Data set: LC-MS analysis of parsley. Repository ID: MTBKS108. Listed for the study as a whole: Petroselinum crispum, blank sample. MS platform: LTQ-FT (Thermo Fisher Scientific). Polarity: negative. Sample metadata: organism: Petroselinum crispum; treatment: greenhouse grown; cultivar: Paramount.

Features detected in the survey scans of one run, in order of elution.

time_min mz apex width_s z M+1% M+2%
51.19 569.188 4.8e4 14 - - -
51.19 765.350 1.2e4 30 - - -
51.24 1283.281 1.5e5 18 1 66 28
51.24 1313.262 6.9e4 18 - - -
51.24 991.305 6.7e4 18 1 52 -
51.24 1253.277 5.8e4 14 - - -
51.24 839.391 5.5e4 22 - - -
51.24 931.251 4.6e4 10 - - -
51.24 587.141 2.5e4 22 - - -
51.24 1072.305 2.5e4 26 - - -
51.24 339.145 1.9e4 14 - - -
51.30 1183.378 1.2e5 14 1 60 -
51.30 1227.264 1.0e5 53 - - -
51.30 633.183 9.9e4 18 1 26 -
51.30 481.230 9.7e4 14 - - -
51.30 284.033 9.1e4 22 - - -
51.30 983.338 8.0e4 14 - - -
51.30 435.224 7.1e4 26 - - -
51.30 1226.275 5.8e4 18 - - -
51.30 1121.268 5.3e4 58 - - -
51.30 341.067 3.3e4 37 - - -
51.30 883.231 3.0e4 54 - - -
51.30 729.180 2.6e4 25 - - -
51.30 1229.257 2.2e4 26 - - -
51.30 738.190 1.0e4 18 - - -
51.36 1223.383 1.1e5 21 1 76 -
51.36 1225.256 6.7e4 18 - - -
51.36 761.229 6.1e4 23 - - -
51.36 695.348 2.7e4 41 1 44 -
51.36 610.107 2.0e4 21 - - -
51.36 519.117 1.8e4 22 - - -
51.36 479.216 1.7e4 15 - - -
51.42 772.210 4.3e4 16 - - -
51.42 605.319 2.6e4 30 - - -
51.42 657.238 2.5e4 15 - - -
51.49 816.197 1.5e5 16 1 40 12
51.49 613.249 1.4e5 16 - - -
51.49 511.146 6.0e4 24 - - -
51.49 1314.252 2.7e4 20 - - -
51.49 1179.317 1.4e4 15 - - -
51.55 533.224 8.7e4 19 1 25 -
51.55 1125.326 7.0e4 20 - - -
51.55 1111.229 4.9e4 41 1 51 -
51.55 1021.247 3.1e4 27 - - -
51.55 1022.264 1.9e4 16 - - -
51.55 639.236 1.8e4 23 - - -
51.55 977.260 1.5e4 30 - - -
51.62 423.223 1.2e5 15 - - -
51.62 971.341 8.4e4 24 - - -
51.62 767.369 7.9e4 48 1 36 -
51.62 469.229 7.6e4 15 1 18 -
51.62 1228.267 6.0e4 45 - - -
51.62 647.286 5.7e4 27 1 31 -
51.62 466.198 3.5e4 15 - - -
51.62 647.028 1.7e4 30 - - -
51.69 699.249 4.0e4 15 - - -
51.69 1225.280 3.9e4 11 - - -
51.69 537.125 3.0e4 24 - - -
51.69 913.429 1.9e4 44 - - -
51.74 777.187 1.3e5 20 1 41 -
51.74 769.159 4.0e4 16 - - -
51.74 733.200 3.4e4 16 - - -
51.74 579.301 3.3e4 16 - - -
51.74 937.310 3.3e4 77 - - -
51.74 969.228 3.0e4 20 - - -
51.74 669.216 2.4e4 23 - - -
51.74 1184.405 2.1e4 24 - - -
51.74 487.176 1.3e4 20 - - -
51.74 1123.263 1.0e4 16 - - -
51.80 993.285 6.0e4 40 1 44 -
51.80 474.112 5.5e4 20 - - -
51.80 849.244 4.4e4 16 - - -
51.80 661.270 2.1e4 32 - - -
51.80 1049.344 1.7e4 16 - - -
51.88 397.150 1.4e5 21 1 22 -
51.88 883.217 7.2e4 24 - - -
51.88 989.252 7.1e4 20 1 52 -
51.88 811.207 6.8e4 17 - - -
51.88 193.087 4.0e4 21 - - -
51.88 584.265 3.3e4 22 - - -
51.88 441.140 3.1e4 21 - - -
51.88 1003.463 2.9e4 13 - - -
51.88 373.186 1.7e4 21 - - -
51.95 1299.281 6.4e4 22 1 66 -
51.95 1005.246 6.4e4 18 - - -
51.95 763.247 4.1e4 18 1 40 -
51.95 575.271 4.0e4 25 - - -
51.95 457.135 2.6e4 26 - - -
51.95 845.210 1.9e4 32 - - -
51.95 840.396 1.5e4 69 - - -
51.95 1105.025 1.4e4 38 - - -
51.95 564.143 1.3e4 241 - - -
52.03 889.371 6.6e4 21 - - -
52.03 209.082 2.8e4 22 - - -
52.03 965.326 2.2e4 17 1 50 -
52.03 983.305 1.8e4 37 - - -
52.03 735.129 1.8e4 43 - - -
52.03 721.152 1.6e4 21 - - -
52.03 461.110 1.5e4 17 - - -
52.03 565.327 9.7e3 17 - - -
